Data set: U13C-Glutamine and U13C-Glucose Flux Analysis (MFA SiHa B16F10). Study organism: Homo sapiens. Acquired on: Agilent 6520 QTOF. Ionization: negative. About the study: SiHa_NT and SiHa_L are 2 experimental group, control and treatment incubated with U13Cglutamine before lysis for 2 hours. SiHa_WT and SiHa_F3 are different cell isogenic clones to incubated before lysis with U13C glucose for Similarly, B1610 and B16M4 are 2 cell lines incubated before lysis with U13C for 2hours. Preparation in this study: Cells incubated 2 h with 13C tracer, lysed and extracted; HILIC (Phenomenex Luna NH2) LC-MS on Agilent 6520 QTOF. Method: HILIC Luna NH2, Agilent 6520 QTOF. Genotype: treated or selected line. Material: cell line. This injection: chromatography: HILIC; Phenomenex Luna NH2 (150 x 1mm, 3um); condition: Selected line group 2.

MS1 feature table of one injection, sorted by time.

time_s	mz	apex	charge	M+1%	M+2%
692	306.147	1.4e3	-	-	-
692	643.384	1.2e3	-	-	-
692	347.018	1.1e3	-	-	-
692	388.147	1.1e3	-	-	-
692	617.361	1.1e3	-	-	-
692	591.340	1.1e3	-	-	-
693	174.058	3.2e3	-	-	-
693	686.938	2.5e3	-	-	-
693	626.921	2.5e3	-	-	-
693	510.023	2.2e3	-	-	-
693	798.924	2.0e3	-	-	-
693	999.916	1.7e3	-	-	-
693	544.922	1.7e3	-	-	-
693	1038.905	1.6e3	-	-	-
693	235.111	1.6e3	-	-	-
693	1001.914	1.4e3	-	-	-
693	600.945	1.4e3	-	-	-
693	770.875	1.3e3	-	-	-
693	435.265	1.2e3	-	-	-
693	353.144	1.2e3	-	-	-
693	854.963	1.2e3	-	-	-
694	528.964	1.9e3	-	-	-
694	270.101	1.5e3	-	-	-
694	643.372	1.5e3	-	-	-
694	635.033	1.4e3	-	-	-
694	418.241	1.3e3	-	-	-
694	648.914	1.2e3	-	-	-
694	200.055	1.2e3	-	-	-
694	539.325	1.1e3	-	-	-
694	556.934	1.1e3	-	-	-
695	494.999	2.1e3	-	-	-
695	289.065	1.9e3	-	-	-
695	478.973	1.9e3	-	-	-
695	793.899	1.8e3	-	-	-
695	389.308	1.6e3	-	-	-
695	693.394	1.3e3	-	-	-
695	788.881	1.2e3	-	-	-
695	313.142	1.2e3	-	-	-
695	510.291	1.1e3	-	-	-
695	568.893	1.1e3	-	-	-
695	1008.954	1.0e3	-	-	-
696	762.957	3.4e3	-	-	-
696	797.020	3.1e3	-	-	-
696	902.992	2.4e3	-	-	-
696	433.283	1.5e3	-	-	-
696	446.254	1.3e3	-	-	-
696	209.068	1.2e3	-	-	-
696	706.878	1.1e3	-	-	-
697	786.884	1.4e3	-	-	-
697	705.975	1.4e3	-	-	-
697	446.967	1.4e3	-	-	-
697	533.304	1.3e3	-	-	-
697	892.846	1.2e3	-	-	-
697	450.276	1.2e3	-	-	-
697	515.290	1.2e3	-	-	-
697	609.361	1.1e3	-	-	-
697	681.939	1.1e3	-	-	-
697	688.902	1.1e3	-	-	-
698	874.903	3.3e3	-	-	-
698	386.941	1.8e3	-	-	-
698	736.914	1.6e3	-	-	-
698	1020.969	1.3e3	-	-	-
698	217.101	1.2e3	-	-	-
698	872.905	1.1e3	-	-	-
698	520.324	1.1e3	-	-	-
698	746.878	1.1e3	-	-	-
699	339.159	1.6e3	-	-	-
699	507.295	1.4e3	-	-	-
699	984.981	1.4e3	-	-	-
699	896.882	1.4e3	-	-	-
699	860.957	1.4e3	-	-	-
699	634.934	1.3e3	-	-	-
699	884.937	1.3e3	-	-	-
699	695.916	1.3e3	-	-	-
699	599.944	1.1e3	-	-	-
700	610.954	1.6e3	-	-	-
700	272.100	1.6e3	-	-	-
700	435.272	1.5e3	-	-	-
700	157.123	1.3e3	-	-	-
700	335.141	1.1e3	-	-	-
700	487.282	1.1e3	-	-	-
701	494.302	3.1e3	-	-	-
701	420.244	1.9e3	-	-	-
701	320.161	1.4e3	-	-	-
701	353.141	1.3e3	-	-	-
701	339.049	1.3e3	-	-	-
701	1038.895	1.2e3	-	-	-
701	868.892	1.2e3	-	-	-
701	556.942	1.2e3	-	-	-
702	346.019	3.2e3	-	-	-
702	692.957	2.9e3	-	-	-
702	657.997	2.8e3	-	-	-
702	628.900	2.3e3	-	-	-
702	234.082	1.6e3	-	-	-
702	699.389	1.5e3	-	-	-
702	492.289	1.5e3	-	-	-
702	607.375	1.5e3	-	-	-
702	535.322	1.4e3	-	-	-
702	320.158	1.4e3	-	-	-
702	683.931	1.1e3	-	-	-
